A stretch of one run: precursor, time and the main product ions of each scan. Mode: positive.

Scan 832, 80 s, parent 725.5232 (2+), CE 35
peak_mz	Height [%]
133.0860	89
173.4614	100
177.1125	57
199.1254	12
221.1390	29
243.1520	13
341.3428	15
386.3735	10
717.5134	12
917.5771	10
989.6047	10
1125.8309	11
1169.8599	11
1170.8595	11

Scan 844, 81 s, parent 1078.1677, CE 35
peak_mz	Height [%]
107.8438	26
133.0860	100
139.9088	26
146.9827	28
177.1125	95
476.1013	40
499.4189	44
911.5631	42

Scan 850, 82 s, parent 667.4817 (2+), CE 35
peak_mz	Height [%]
133.0860	100
134.0895	16
173.4540	31
173.4634	79
177.1124	42
205.7786	14
221.1378	19
221.6404	22
253.7685	14
265.1649	14
409.6996	14
659.9726	21
669.4222	15
831.8005	13

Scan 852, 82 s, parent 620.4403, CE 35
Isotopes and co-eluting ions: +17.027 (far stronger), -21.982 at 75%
peak_mz	Height [%]
89.0598	41
111.0539	12
121.0646	13
133.0859	44
221.1385	15
222.7939	13
233.1901	14
277.2172	31
315.8129	11
400.7354	13
422.4155	13
603.4133	45
620.4430	100

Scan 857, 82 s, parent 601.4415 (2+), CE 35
peak_mz	Height [%]
117.0913	15
133.0861	100
134.0893	13
173.4554	38
173.4650	30
177.1124	65
221.1386	23
224.9575	9
283.1747	11
724.4421	15
785.4974	9
921.6860	9
965.7214	9
1009.7527	9

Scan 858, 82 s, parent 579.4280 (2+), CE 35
peak_mz	Height [%]
117.0910	13
131.0704	12
133.0861	100
134.0895	11
147.3413	10
147.3510	20
147.3616	22
173.4559	37
173.4654	22
177.1124	41
199.1264	10
221.1385	25
313.3105	12
741.4720	11

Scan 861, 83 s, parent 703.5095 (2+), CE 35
peak_mz	Height [%]
133.0860	68
173.4619	100
177.1124	41
199.1251	10
221.1389	31
243.1521	11
309.1922	13
353.2173	10
381.5135	10
568.8529	10
694.9938	13
695.4964	12
1169.8502	16
1196.7742	9

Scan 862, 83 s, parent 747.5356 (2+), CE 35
peak_mz	Height [%]
133.0860	70
133.0910	13
173.4567	100
173.4659	31
177.1122	22
199.1252	12
221.1386	20
230.9998	9
264.7994	10
309.1908	15
341.3430	18
466.5911	11
660.6784	10
960.6036	11

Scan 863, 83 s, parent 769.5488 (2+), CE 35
peak_mz	Height [%]
133.0861	91
173.4558	100
173.4653	60
177.1124	54
221.1391	27
293.4986	14
341.3422	19
385.3707	14
761.0381	16
761.5365	19
769.5461	36
835.5192	13
926.5750	15
1257.9233	13

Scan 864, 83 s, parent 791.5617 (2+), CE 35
peak_mz	Height [%]
133.0860	100
166.6871	8
173.4574	96
177.1124	35
199.1255	19
204.6651	9
209.2610	8
221.1387	17
341.3416	12
402.4616	10
434.5748	10
774.5690	21
783.0416	9
989.0363	10

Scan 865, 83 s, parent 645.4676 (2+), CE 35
peak_mz	Height [%]
133.0860	100
147.3392	15
147.3493	22
147.3588	41
147.3691	16
147.3785	11
173.4613	80
177.1125	35
221.1385	27
277.8866	11
341.7759	12
425.2730	12
500.7529	11
1196.7355	12

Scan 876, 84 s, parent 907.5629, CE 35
peak_mz	Height [%]
133.0862	100
166.9798	37
177.1126	42
187.8769	33
226.8390	35
233.1428	39
347.7522	40
414.0705	40
430.1579	41
759.1937	43

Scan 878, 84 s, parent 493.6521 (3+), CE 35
peak_mz	Height [%]
133.0861	65
156.0614	14
173.4557	100
173.4652	64
177.1126	41
183.7816	16
185.5646	14
193.7421	13
221.1385	14
283.2627	17
337.3151	18
484.1823	15
920.0138	26
1109.5325	19

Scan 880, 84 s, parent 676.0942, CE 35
peak_mz	Height [%]
173.4561	100
173.4656	52
177.1125	52
178.1156	24
184.7901	16
197.4211	17
199.1255	16
221.1387	31
267.5605	16
364.5787	22
512.7203	18
601.3561	20
656.9175	23
672.2042	51

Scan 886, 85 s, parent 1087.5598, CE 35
peak_mz	Height [%]
103.9913	36
115.8659	43
118.0937	40
153.8022	53
153.8943	52
199.1918	70
701.5719	73
1079.5341	100

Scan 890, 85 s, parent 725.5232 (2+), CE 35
peak_mz	Height [%]
131.0704	9
133.0861	73
134.0895	12
173.4595	100
177.1124	38
221.1389	23
221.6402	8
341.3428	14
342.3457	9
353.2186	9
717.5132	13
917.5730	7
1125.8269	10
1169.8574	7

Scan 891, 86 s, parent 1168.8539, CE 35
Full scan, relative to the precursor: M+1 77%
peak_mz	Height [%]
128.0267	60
153.1407	67
153.1703	67
174.8243	80
232.9086	90
242.1500	81
372.2548	95
587.1036	92
892.5803	100
1090.9395	92

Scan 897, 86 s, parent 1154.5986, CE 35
peak_mz	Height [%]
120.8663	63
121.1142	69
139.9086	64
154.8957	78
391.8203	89
645.0878	93
671.3348	90
777.1821	94
1001.9932	100

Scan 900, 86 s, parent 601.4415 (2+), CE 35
peak_mz	Height [%]
133.0860	74
134.0896	18
147.3562	54
147.3662	33
147.3769	27
147.3849	20
173.4625	100
177.1123	24
221.1387	18
262.9231	23
283.1757	19
603.4117	22
724.4453	20
1130.0022	22

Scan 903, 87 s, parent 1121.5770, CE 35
peak_mz	Height [%]
124.1421	61
171.0767	81
620.3228	80
843.8533	100
1031.7263	89

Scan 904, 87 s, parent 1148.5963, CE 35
peak_mz	Height [%]
114.9309	70
145.0276	89
145.9138	84
155.0819	89
246.9644	86
264.9432	79
641.3635	100
771.2441	96
1120.2043	95

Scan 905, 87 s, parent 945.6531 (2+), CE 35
peak_mz	Height [%]
173.4550	95
173.4646	100
202.7417	24
232.0399	25
301.5263	26
365.7558	26
373.7084	27
505.8339	26
701.3710	30
774.8054	29
884.3685	32
986.7267	35
1244.6146	28
1248.0181	31

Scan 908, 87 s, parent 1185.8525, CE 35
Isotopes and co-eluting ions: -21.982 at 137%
peak_mz	Height [%]
129.1026	24
133.0862	49
179.7900	42
205.9618	34
355.9825	36
929.4356	52
1009.5786	37
1155.7014	44
1185.8636	100

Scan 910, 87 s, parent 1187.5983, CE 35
peak_mz	Height [%]
143.0820	71
165.0802	61
171.0766	100
595.4955	76
606.7547	85
787.5824	75

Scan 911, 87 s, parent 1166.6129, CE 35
peak_mz	Height [%]
133.0861	82
147.9121	54
163.8244	56
171.0771	100
172.8134	60
189.1606	57
256.8455	62
290.8645	65
350.1362	77
382.8970	73
412.2200	87
532.3969	82
549.3763	83
682.2896	73

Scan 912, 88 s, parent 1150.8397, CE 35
peak_mz	Height [%]
171.0767	93
214.9589	70
226.1188	73
227.7733	67
333.3560	70
334.3815	68
621.0230	72
658.7658	75
687.2696	90
798.1374	72
854.6843	83
1058.2343	92
1124.2649	100
1150.8418	87

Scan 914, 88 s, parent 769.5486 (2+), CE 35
peak_mz	Height [%]
133.0860	100
173.4530	21
173.4622	91
177.1126	35
221.1388	25
341.3421	11
357.8221	11
385.3707	15
687.2797	12
761.0322	15
828.1065	12
1168.8495	11
1185.7438	12
1212.8883	13

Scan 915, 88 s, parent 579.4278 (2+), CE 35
peak_mz	Height [%]
133.0860	59
150.5288	12
157.3378	12
173.4541	21
173.4629	100
177.1122	30
179.4482	12
199.1261	16
232.9563	12
313.3087	13
316.1447	12
519.3958	13
644.5776	13
757.3505	16

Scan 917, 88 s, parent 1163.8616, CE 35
peak_mz	Height [%]
112.8532	39
115.8446	37
117.9620	37
121.0010	41
144.8369	36
155.0816	59
171.0765	100
173.8806	49
214.1908	52
530.9279	61
685.5594	60
895.0693	91
994.7430	70

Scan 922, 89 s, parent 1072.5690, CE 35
peak_mz	Height [%]
108.0043	27
125.1211	26
133.9204	25
158.8914	26
169.1338	34
171.0769	41
186.8279	30
226.1187	36
257.1529	32
283.9897	34
304.0609	37
880.3696	38
1064.0377	39
1072.5560	100

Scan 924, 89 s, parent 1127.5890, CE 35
peak_mz	Height [%]
152.0361	43
155.0820	66
171.0769	50
177.1127	48
188.8975	54
218.7659	45
281.0841	55
364.7593	54
408.1561	58
579.7231	64
654.0367	56
720.5048	62
1078.8008	60
1127.5789	100

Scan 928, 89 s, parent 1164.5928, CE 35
peak_mz	Height [%]
155.0816	20
158.1916	20
171.0769	25
363.9584	26
378.2570	23
558.0645	26
664.9019	24
723.1131	23
760.7424	26
766.4984	24
809.7989	27
955.7778	24
1146.1644	25
1164.5807	100

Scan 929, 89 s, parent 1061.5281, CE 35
peak_mz	Height [%]
120.0809	67
127.0864	81
129.1024	62
170.8253	57
171.0768	100
214.2546	61
290.7447	74
290.7638	67
294.2118	68
326.9711	65
375.3553	65
426.2466	89
623.5946	85
673.4206	76

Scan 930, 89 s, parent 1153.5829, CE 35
peak_mz	Height [%]
148.0465	15
171.0766	28
179.9946	17
357.8548	20
471.3526	21
858.8252	22
1090.5928	24
1120.9034	24
1153.5884	100

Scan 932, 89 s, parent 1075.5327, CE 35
peak_mz	Height [%]
127.0870	40
134.9009	34
143.0819	51
150.9699	40
171.0765	86
268.1297	63
378.2965	47
756.2323	59
952.6910	58
1034.3047	56
1075.5443	100

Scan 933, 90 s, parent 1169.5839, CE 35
peak_mz	Height [%]
133.0860	68
156.0372	24
158.8363	26
171.0768	45
177.1121	46
228.1345	25
242.0143	25
293.3332	27
312.8539	26
598.8383	28
728.5864	33
952.3426	34
1136.5385	35
1169.5726	100

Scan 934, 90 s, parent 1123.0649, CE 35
peak_mz	Height [%]
127.0865	92
147.8164	50
155.0820	61
171.0765	86
188.0399	54
211.0734	55
245.1199	61
248.9749	56
268.1308	91
326.7501	69
482.2154	65
1044.7229	67
1090.6133	66
1123.0552	100

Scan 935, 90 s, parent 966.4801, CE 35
peak_mz	Height [%]
101.0668	31
118.0460	34
122.0422	37
133.0863	89
143.0819	54
155.0758	46
171.0766	100
242.1499	65
469.4680	66
475.0004	57
725.8060	58

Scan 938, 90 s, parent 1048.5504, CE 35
peak_mz	Height [%]
171.0768	100
212.8495	55
219.2746	60
230.1395	54
243.8401	55
287.2038	64
389.7062	61
416.4473	66
459.2046	62
474.0236	64
629.6876	68
672.9967	71
694.7938	75
794.0782	80

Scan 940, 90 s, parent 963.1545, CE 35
peak_mz	Height [%]
115.0866	39
124.1373	25
127.0866	33
129.1025	26
204.7575	40
216.1492	29
272.7546	40
321.8278	37
380.3982	38
456.8172	48
495.4818	42
495.5529	37
547.1082	37
963.1583	100

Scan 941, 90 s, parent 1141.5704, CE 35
peak_mz	Height [%]
127.0868	15
133.0860	15
247.0620	17
294.2165	15
356.8038	17
382.7513	16
401.3249	15
458.7823	16
496.8441	16
1040.5291	18
1141.5669	100

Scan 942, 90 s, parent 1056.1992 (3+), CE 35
peak_mz	Height [%]
171.0772	23
173.4573	100
173.4663	27
188.1033	16
254.1492	19
405.1631	16
464.2552	19
547.9182	17
591.7034	16
770.5706	16
1056.1985	92
1138.1016	20
1477.1849	21
1894.5756	19

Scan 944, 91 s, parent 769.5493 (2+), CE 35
peak_mz	Height [%]
131.0703	12
133.0861	93
173.4562	100
173.4658	45
177.1123	46
221.1384	31
341.3420	13
488.6245	11
507.3273	12
750.5413	12
1048.6519	15
1250.5513	12
1410.6216	12
1500.5392	12

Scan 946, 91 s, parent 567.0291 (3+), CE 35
peak_mz	Height [%]
173.4546	56
173.4640	86
177.1125	100
189.6210	17
199.1261	39
221.1388	84
221.6404	17
297.1919	17
309.1912	23
353.2185	26
438.9677	17
570.2706	19
784.0934	21
1087.7867	17

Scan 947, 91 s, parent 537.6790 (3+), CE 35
peak_mz	Height [%]
155.0994	26
173.4550	49
173.4646	55
177.1125	100
199.1259	25
221.1390	71
239.1499	14
243.1517	23
265.1651	14
353.2191	21
678.9147	12
696.4427	12
811.5016	12
997.4094	13

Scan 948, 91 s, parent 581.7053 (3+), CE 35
peak_mz	Height [%]
155.0988	6
173.4613	100
177.1125	33
184.7839	7
199.1261	15
221.1387	20
251.6647	7
265.1647	8
308.8625	7
400.7090	6
410.7633	6
1249.6267	8
1544.9224	8
1681.0208	8

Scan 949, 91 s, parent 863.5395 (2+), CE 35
peak_mz	Height [%]
147.3398	30
147.3481	36
147.3580	73
147.3692	39
173.4556	100
173.4653	70
177.1127	60
199.1252	37
280.0406	31
665.1299	30
670.9613	29
855.0159	28
1156.7562	33
1533.9714	28

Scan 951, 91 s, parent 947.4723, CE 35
peak_mz	Height [%]
108.1305	37
110.1111	38
179.1842	60
182.8138	62
186.2315	65
264.9062	55
269.9195	70
289.2059	76
370.2162	76
524.3735	72
611.4288	75
628.9902	70
889.2857	70
947.4703	100

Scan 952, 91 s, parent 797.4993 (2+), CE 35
peak_mz	Height [%]
133.0861	49
155.1283	5
173.4596	100
175.0972	6
175.4130	5
177.1123	22
181.3909	5
193.9896	6
199.1260	8
221.1389	20
283.1748	6
397.2438	7
556.5281	6
1268.7803	11

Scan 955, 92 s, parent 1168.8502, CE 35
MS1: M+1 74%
peak_mz	Height [%]
115.0865	36
123.1159	36
133.0863	100
143.0820	60
177.1120	56
182.9242	37
193.7687	42
226.1190	59
253.2443	40
278.7634	48
300.1553	43
723.5944	47
845.5231	47
1137.5441	54

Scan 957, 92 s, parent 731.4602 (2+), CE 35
peak_mz	Height [%]
127.0867	7
131.0703	8
133.0860	100
173.4627	36
175.0967	10
177.1124	34
199.1256	13
221.1389	28
239.1491	9
283.1757	9
547.3340	8
723.4462	8
1092.6670	8
1120.6736	7

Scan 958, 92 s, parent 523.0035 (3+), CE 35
peak_mz	Height [%]
133.0861	100
173.4576	39
175.0973	8
177.1125	51
199.1256	30
221.1388	31
239.1493	7
243.1513	13
265.1645	8
283.1761	13
309.1922	7
353.2199	7
397.2444	7
679.4160	8

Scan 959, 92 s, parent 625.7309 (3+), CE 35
peak_mz	Height [%]
173.4529	25
173.4618	100
177.1124	89
199.1254	40
221.1385	63
243.1519	18
251.6645	16
283.1759	14
332.4659	14
353.2174	19
485.2961	14
504.6127	15
1253.3837	15
1642.5178	15

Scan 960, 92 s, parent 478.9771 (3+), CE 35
peak_mz	Height [%]
124.0807	10
133.0860	100
173.4541	20
173.4633	53
177.1125	49
199.1255	20
221.1391	27
239.1496	9
249.3806	9
265.1663	9
283.1763	10
452.1266	9
459.2855	8
875.4433	8

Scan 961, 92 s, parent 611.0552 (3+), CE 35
peak_mz	Height [%]
147.3466	20
147.3571	47
147.3667	26
147.3762	23
173.4577	100
177.1127	96
199.1259	28
221.1392	83
251.6650	23
283.1750	16
305.4698	16
309.1933	26
548.6007	17
1136.7095	17

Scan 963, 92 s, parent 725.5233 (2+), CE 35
peak_mz	Height [%]
133.0861	83
173.4566	100
173.4662	32
177.1124	37
199.1254	15
221.1392	11
243.1531	10
341.3424	11
429.0034	9
455.3427	9
725.5299	9
917.5760	9
967.4095	9
1049.6075	9

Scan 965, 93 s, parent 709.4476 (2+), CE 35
peak_mz	Height [%]
131.0703	11
133.0860	87
173.4606	100
177.1125	40
199.1262	16
205.1734	9
221.1385	15
244.3232	9
305.6293	9
341.5130	10
440.0935	9
613.1826	11
1059.9835	10
1061.2529	10

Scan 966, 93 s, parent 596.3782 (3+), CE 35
peak_mz	Height [%]
155.0990	9
173.4614	100
175.0972	10
177.1125	46
199.1254	20
221.1390	40
243.1515	8
265.1651	14
283.1766	10
319.0145	8
327.2032	12
353.2195	10
432.8732	8
579.4828	17

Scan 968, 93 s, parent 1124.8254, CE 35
peak_mz	Height [%]
127.0867	83
133.0858	100
155.0822	49
171.0768	94
177.1122	50
236.2080	51
371.3501	51
548.6223	56
608.6998	53
641.4639	49
847.6662	59
848.7312	49
923.9441	60
1121.1510	58

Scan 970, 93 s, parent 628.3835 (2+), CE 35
peak_mz	Height [%]
133.0860	100
173.4551	32
173.4647	29
177.1124	33
221.1392	10
239.1496	13
241.2167	33
283.1758	17
327.2015	13
371.2296	12
415.2556	59
429.2325	7
611.3572	7
611.4350	17

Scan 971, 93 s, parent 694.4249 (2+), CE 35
peak_mz	Height [%]
127.0866	13
133.0860	83
173.4604	100
177.1125	29
221.1389	10
226.1184	9
239.1495	12
283.1751	15
287.1497	8
331.1762	11
371.2297	11
415.2540	9
477.6404	8
969.4067	9

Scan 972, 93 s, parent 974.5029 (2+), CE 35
peak_mz	Height [%]
155.0816	6
171.0769	8
173.4617	100
211.9324	6
226.1189	9
272.2509	6
572.9786	6
673.8558	6
824.4047	10
964.9793	6
965.9592	6
974.4988	54
1346.6942	6
1499.3214	6

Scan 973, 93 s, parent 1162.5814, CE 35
peak_mz	Height [%]
119.8447	8
127.0866	11
129.0867	10
129.1023	9
166.9055	9
194.9921	10
202.7716	10
340.1310	10
486.3499	13
878.4531	13
1074.5486	12
1092.6633	12
1102.4980	13
1162.5803	100

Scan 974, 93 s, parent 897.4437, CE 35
peak_mz	Height [%]
115.0866	51
129.1022	45
143.0817	40
152.0639	40
152.8968	38
169.1337	63
171.0765	100
189.7979	45
242.1504	60
262.9057	45
662.0182	57
711.2381	54
842.7498	54
865.9176	62

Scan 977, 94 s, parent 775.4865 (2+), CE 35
peak_mz	Height [%]
133.0860	37
165.2657	7
173.4531	18
173.4625	100
177.1121	28
198.1129	7
221.1384	15
235.7615	9
246.5867	8
906.2575	10
1093.6711	9

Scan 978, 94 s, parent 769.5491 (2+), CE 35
peak_mz	Height [%]
133.0860	47
165.2762	8
166.4919	8
173.4530	16
173.4624	100
177.1125	12
221.1391	15
260.1437	8
405.3838	8
449.2721	10
457.5019	8
525.1619	10
637.8581	9
721.6436	9

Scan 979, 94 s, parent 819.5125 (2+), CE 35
peak_mz	Height [%]
155.0818	16
171.0771	20
173.4548	82
173.4644	100
177.1125	32
221.1389	27
226.8041	16
281.1127	16
285.1554	17
390.6113	15
441.6160	17
587.1105	16
676.2045	16
689.3635	17

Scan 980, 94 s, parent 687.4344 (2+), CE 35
peak_mz	Height [%]
133.0860	63
155.0816	11
173.4613	100
177.1124	38
221.1393	15
314.9865	9
318.3380	11
436.1930	10
501.3821	10
503.3082	10
622.3344	10
646.1272	11
720.8036	10
1311.4646	11

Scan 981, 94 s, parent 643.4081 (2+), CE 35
peak_mz	Height [%]
133.0860	100
147.3436	16
147.3543	43
147.3636	21
147.3745	21
147.3839	13
173.4542	25
173.4635	60
177.1123	36
199.1257	15
221.1384	28
575.2555	14
763.1763	15
968.9687	13

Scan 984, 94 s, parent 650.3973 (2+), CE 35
peak_mz	Height [%]
129.1021	11
133.0861	100
155.0816	19
171.0768	12
173.4559	53
173.4653	27
177.1126	29
239.1492	16
283.1757	23
287.1496	19
327.2031	22
331.1757	10
371.2289	16
753.4352	14

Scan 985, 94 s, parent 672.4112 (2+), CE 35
peak_mz	Height [%]
127.0867	15
133.0861	100
171.0767	9
173.4585	69
177.1124	26
221.1387	10
239.1498	14
241.2167	27
283.1756	20
327.2022	15
371.2296	12
415.2552	11
459.2818	34
655.4652	17

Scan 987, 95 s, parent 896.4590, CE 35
peak_mz	Height [%]
127.0867	15
143.0819	13
155.0816	15
168.1859	12
171.0769	17
200.9714	11
242.1137	13
305.6851	12
360.2403	13
435.7182	10
525.9230	12
527.4030	11
703.3457	12
896.4548	100

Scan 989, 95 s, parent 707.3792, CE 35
peak_mz	Height [%]
86.0606	80
86.0970	65
90.9928	38
125.0669	40
127.0876	100
129.1030	45
155.0823	68
163.1102	44
169.1355	52
183.0778	47
226.1207	45
335.1752	41
540.2074	43
649.8561	51

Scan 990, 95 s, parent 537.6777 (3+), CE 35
peak_mz	Height [%]
146.0938	8
155.0990	17
173.4529	14
173.4608	100
177.1124	42
199.1257	23
221.1388	39
225.6950	8
256.7090	9
283.1756	10
327.2018	11
401.7735	10
916.5585	10
1225.6049	10

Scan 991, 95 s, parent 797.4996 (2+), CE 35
peak_mz	Height [%]
133.0859	42
155.0816	13
171.0762	11
173.4577	100
177.1123	16
208.5593	11
221.1386	28
234.0192	11
358.8721	14
366.2038	11
547.5571	13
575.3173	12
848.7500	15
1479.4059	13

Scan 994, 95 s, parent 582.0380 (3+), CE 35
peak_mz	Height [%]
147.3439	21
147.3547	35
147.3635	24
147.3744	20
155.0820	20
173.4588	100
177.1125	42
221.1389	60
226.1190	19
284.2329	17
412.1114	14
449.7501	15
604.3342	18
660.2451	17

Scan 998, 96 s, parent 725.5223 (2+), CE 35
peak_mz	Height [%]
127.0867	9
133.0860	30
171.0777	8
173.4611	100
177.1125	16
219.8505	7
221.1390	7
231.0588	7
235.9585	7
428.8094	8
429.3919	10
438.5586	8
717.3525	10
1071.9255	8

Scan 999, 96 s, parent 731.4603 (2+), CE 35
peak_mz	Height [%]
133.0860	83
155.0989	16
173.4546	64
173.4640	100
177.1124	56
211.1971	18
242.5427	16
406.1401	18
473.2202	20
581.3168	19
714.7581	20
898.2963	20
1004.6154	20
1264.7505	20

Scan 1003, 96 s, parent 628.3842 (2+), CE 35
peak_mz	Height [%]
129.1025	13
133.0860	100
173.4552	55
173.4648	57
177.1123	20
239.1492	16
241.2173	23
242.1493	13
283.1759	23
327.2025	14
415.2552	50
429.2347	17
611.3595	16
642.1744	11

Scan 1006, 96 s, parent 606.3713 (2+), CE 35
peak_mz	Height [%]
127.0868	22
133.0861	100
155.0705	28
173.4544	53
173.4640	86
177.1125	23
239.1496	18
254.1516	21
287.1500	20
327.2024	23
561.3172	19
589.3386	28
862.7602	19
1168.5535	18

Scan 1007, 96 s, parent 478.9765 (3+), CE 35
peak_mz	Height [%]
133.0861	100
147.3317	13
147.3516	25
147.3616	41
147.3718	17
173.4581	81
177.1124	60
179.3324	13
199.1253	18
221.1394	21
373.2834	12
530.5186	12
882.7620	14
981.2758	12

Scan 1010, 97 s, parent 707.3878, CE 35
peak_mz	Height [%]
86.0972	48
107.9678	42
127.0875	100
129.0255	43
129.1028	84
133.0872	55
155.0825	66
169.1348	82
481.5811	42
692.7863	49

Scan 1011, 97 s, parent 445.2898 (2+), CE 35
peak_mz	Height [%]
133.0861	40
173.4596	100
177.1126	16
199.1251	7
221.1383	12
267.0760	7
288.8625	6
368.2503	6
387.0073	6
455.6450	6
674.8748	7
690.8845	7
707.5853	7
872.8432	6

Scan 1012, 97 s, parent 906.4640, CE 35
peak_mz	Height [%]
127.0868	100
129.1024	51
155.0819	78
169.1338	48
171.0766	67
177.1129	48
226.1191	86
268.1292	50
325.1521	59
339.2035	53
440.5350	49
443.8388	60
462.1060	57
547.6857	59

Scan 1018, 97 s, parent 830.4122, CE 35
peak_mz	Height [%]
120.0809	10
127.0868	19
128.0705	8
133.0861	8
143.0816	11
171.0766	16
183.1127	8
226.1190	20
242.1139	10
242.1503	9
266.7422	8
474.2034	16
731.3390	8
830.4208	100

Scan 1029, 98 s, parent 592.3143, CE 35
peak_mz	Height [%]
89.0597	57
127.0870	62
133.0863	100
161.7996	43
167.0212	35
227.9603	40
249.1162	37
412.0361	37

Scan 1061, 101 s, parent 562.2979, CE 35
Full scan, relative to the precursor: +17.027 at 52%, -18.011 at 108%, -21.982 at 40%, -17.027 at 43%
peak_mz	Height [%]
86.0601	7
86.0965	8
87.0443	6
89.0598	11
103.0755	6
112.0872	5
129.1025	7
133.0862	11
155.0816	8
171.0767	6
307.1737	8
312.2751	4
544.2881	7
562.2972	100

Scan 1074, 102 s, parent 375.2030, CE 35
peak_mz	Height [%]
70.0652	11
72.0808	9
86.0966	5
104.0530	5
120.0811	9
128.0707	5
129.1024	10
145.8687	4
151.0844	7
278.1122	7
318.0432	5
357.1557	6
367.9728	6
375.2023	100

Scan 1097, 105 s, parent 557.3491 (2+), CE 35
peak_mz	Height [%]
105.0699	57
121.0649	30
133.0860	57
173.4590	100
177.1127	14
199.1256	16
204.7421	11
221.1386	19
269.1542	16
370.4669	12
811.9648	11
869.9180	11
912.2723	10
992.6050	20

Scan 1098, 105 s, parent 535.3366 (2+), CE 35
peak_mz	Height [%]
105.0700	100
121.0648	32
133.0861	56
133.0910	10
147.0805	13
173.4554	42
173.4650	34
177.1125	23
221.1392	12
269.1547	22
406.2429	10
414.7642	10
948.5781	35
981.6213	10

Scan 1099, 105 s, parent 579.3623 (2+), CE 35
peak_mz	Height [%]
121.0649	71
133.0861	85
147.3408	24
147.3513	33
147.3608	63
147.3712	28
147.3808	24
173.4563	100
173.4658	48
177.1124	59
231.8284	27
269.1541	27
593.0598	24
718.7421	25

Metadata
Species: Homo sapiens
Acquired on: Obitrap ID-X Tribrid
Study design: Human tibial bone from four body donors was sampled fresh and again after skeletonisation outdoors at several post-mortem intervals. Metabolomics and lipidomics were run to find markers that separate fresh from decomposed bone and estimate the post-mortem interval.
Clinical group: deceased body donor
Method: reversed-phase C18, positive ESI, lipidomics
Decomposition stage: Fresh
Time: 2-10 days (fresh, pre-placement)
Material: tibial bone
Study: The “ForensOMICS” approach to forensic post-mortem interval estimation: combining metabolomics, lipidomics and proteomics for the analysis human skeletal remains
